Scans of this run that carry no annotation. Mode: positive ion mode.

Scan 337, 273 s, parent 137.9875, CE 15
strong (>30%): 98.986 103.732

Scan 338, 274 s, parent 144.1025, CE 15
strong (>30%): 144.104

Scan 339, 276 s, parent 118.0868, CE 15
strong (>30%): 111.084 118.089

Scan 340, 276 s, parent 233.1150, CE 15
strong (>30%): 118.918 132.904 133.912 150.915
medium (5-30%): 115.968 116.910 130.899 130.906 130.911 138.962 149.905 150.910 150.981 151.913 151.919 151.923 162.879 165.903 167.916 168.926 183.899 207.091 233.115

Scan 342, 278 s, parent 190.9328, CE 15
strong (>30%): 77.041 107.049 109.077 123.025 132.905 150.915
medium (5-30%): 68.017 74.096 142.845 142.967 155.134 165.096 178.074

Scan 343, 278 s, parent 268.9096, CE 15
strong (>30%): 95.056 97.969 155.859 167.921 174.054 180.080 181.060 189.072 189.945 194.100 197.131 210.887 211.879 239.858 255.110

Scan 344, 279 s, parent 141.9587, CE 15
strong (>30%): 57.393 98.960 102.048 128.895

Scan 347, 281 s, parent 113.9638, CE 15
strong (>30%): 70.071 91.887 99.188

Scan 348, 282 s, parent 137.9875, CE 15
strong (>30%): 98.962 126.017

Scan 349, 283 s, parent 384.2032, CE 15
strong (>30%): 123.998 171.861 200.859 224.114 237.834 264.058 293.784 315.682 316.799 384.200 384.208
medium (5-30%): 120.974 156.186 184.070 184.076 220.100 226.014 232.105 247.060 268.841 286.804 298.786 300.849 315.050 359.831

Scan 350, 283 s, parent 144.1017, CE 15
strong (>30%): 102.056 144.102

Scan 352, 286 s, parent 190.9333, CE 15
strong (>30%): 70.941 107.048 110.011 119.039 132.905 135.047 136.047 137.918 149.983 189.112
medium (5-30%): 97.075

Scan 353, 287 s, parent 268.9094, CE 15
strong (>30%): 79.053 85.964 108.089 109.066 109.981 146.923 148.918 151.076 156.864 156.979 158.918 169.101 180.919 181.923 182.107 185.027 185.890 191.913 216.941 217.877 228.757
medium (5-30%): 151.920

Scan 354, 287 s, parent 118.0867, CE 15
strong (>30%): 55.363 68.784 103.561 118.085

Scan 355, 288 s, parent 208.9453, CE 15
strong (>30%): 126.946 132.904 149.907 150.915 168.923 184.086
medium (5-30%): 104.957 122.967 149.945 165.073

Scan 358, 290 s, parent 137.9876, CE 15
strong (>30%): 53.903 59.424 98.958 122.058

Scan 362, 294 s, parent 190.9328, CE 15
strong (>30%): 66.020 67.020 112.968 115.965 125.954 146.058 175.919 178.069 178.965

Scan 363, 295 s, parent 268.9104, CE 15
strong (>30%): 56.967 127.053 129.041 140.052 143.086 145.061 149.907 154.002 161.086 163.077 180.920 194.859 196.075 210.026 210.881 214.828

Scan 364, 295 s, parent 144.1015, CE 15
strong (>30%): 102.012 105.054 144.101

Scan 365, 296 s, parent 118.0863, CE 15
strong (>30%): 115.055 118.090

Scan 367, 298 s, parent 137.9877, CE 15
strong (>30%): 62.066 63.987 96.963 123.045

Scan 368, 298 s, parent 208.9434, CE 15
strong (>30%): 71.931 134.028 149.904 167.916 192.101
medium (5-30%): 120.953 132.907 137.014 145.066 150.918 166.063 183.088

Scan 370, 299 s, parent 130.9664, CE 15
strong (>30%): 100.958 124.966

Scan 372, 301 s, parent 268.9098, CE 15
strong (>30%): 56.966 86.096 111.019 117.057 133.983 140.041 141.072 150.914 154.901 155.861 162.130 164.924 166.954 168.985 169.027 177.847 185.884 197.143 199.927 203.219 211.208 217.260 266.793

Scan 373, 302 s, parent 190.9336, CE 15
strong (>30%): 107.051 158.862 165.809 179.825 181.976

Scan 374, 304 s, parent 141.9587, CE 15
strong (>30%): 84.082 91.056 98.960 115.055

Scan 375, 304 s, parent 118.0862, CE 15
strong (>30%): 118.087

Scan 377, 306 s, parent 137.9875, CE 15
strong (>30%): 96.960 111.970
medium (5-30%): 59.955 117.028

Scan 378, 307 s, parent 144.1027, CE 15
strong (>30%): 115.053 144.101
medium (5-30%): 127.938 128.065

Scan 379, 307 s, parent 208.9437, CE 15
strong (>30%): 120.952 132.904 149.907 167.914 193.108
medium (5-30%): 84.959 91.055 132.901 138.962 152.903 167.921 177.060 203.907

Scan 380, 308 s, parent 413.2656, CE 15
strong (>30%): 85.047 152.900 248.828 291.802 311.838 314.310 336.793 340.801 350.423
medium (5-30%): 159.077 174.998 185.932 197.873 236.021 239.056 247.837 249.767 283.819 296.792 298.021 301.141 309.796 310.880 311.808 311.827 316.104 339.295 347.810 357.844 374.167 413.265

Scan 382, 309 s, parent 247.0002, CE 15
strong (>30%): 132.903 149.907 150.913
medium (5-30%): 82.066 84.959 88.022 112.038 115.057 123.013 127.009 148.919 149.913 150.121 151.921 156.043 165.908 167.916 167.922 168.922 185.924 190.932 192.981 200.142 239.019
weak (<5%): 69.028 113.940 133.913 134.159 149.933 166.933 183.921 185.931 190.937 206.947 208.942 209.928

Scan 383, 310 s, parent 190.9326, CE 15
strong (>30%): 92.049 107.051 110.010 110.962 147.079 161.918
medium (5-30%): 135.042

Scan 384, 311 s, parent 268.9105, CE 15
strong (>30%): 109.981 112.000 121.102 132.906 173.901 179.088 192.870 194.909 210.269 225.103
medium (5-30%): 116.063 133.906 140.897 157.029 199.933 210.884

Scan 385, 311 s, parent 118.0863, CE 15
strong (>30%): 61.081 118.085

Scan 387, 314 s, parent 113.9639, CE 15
strong (>30%): 57.723 78.778 110.673

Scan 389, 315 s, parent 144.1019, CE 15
strong (>30%): 77.039 98.099 102.053 132.078 144.100

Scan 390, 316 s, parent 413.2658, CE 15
strong (>30%): 122.991 134.097 229.918 267.845 276.879 279.803 339.831 413.262
medium (5-30%): 72.916 107.988 132.092 136.017 139.914 152.902 172.003 177.957 183.030 188.028 209.924 247.922 248.923 250.307 285.818 286.927 311.170 313.787 324.830 327.808 355.807 372.158

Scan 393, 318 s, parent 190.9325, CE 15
strong (>30%): 114.960 132.903 134.097 135.043 150.915

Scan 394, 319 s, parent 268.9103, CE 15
strong (>30%): 65.900 112.917 112.991 116.020 139.858 149.903 150.918 151.008 156.892 158.889 172.862 180.919 185.970 186.014 187.124 189.939 190.944 200.896 201.101 217.855 229.889 237.046

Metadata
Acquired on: Waters SYNAPT G2-S
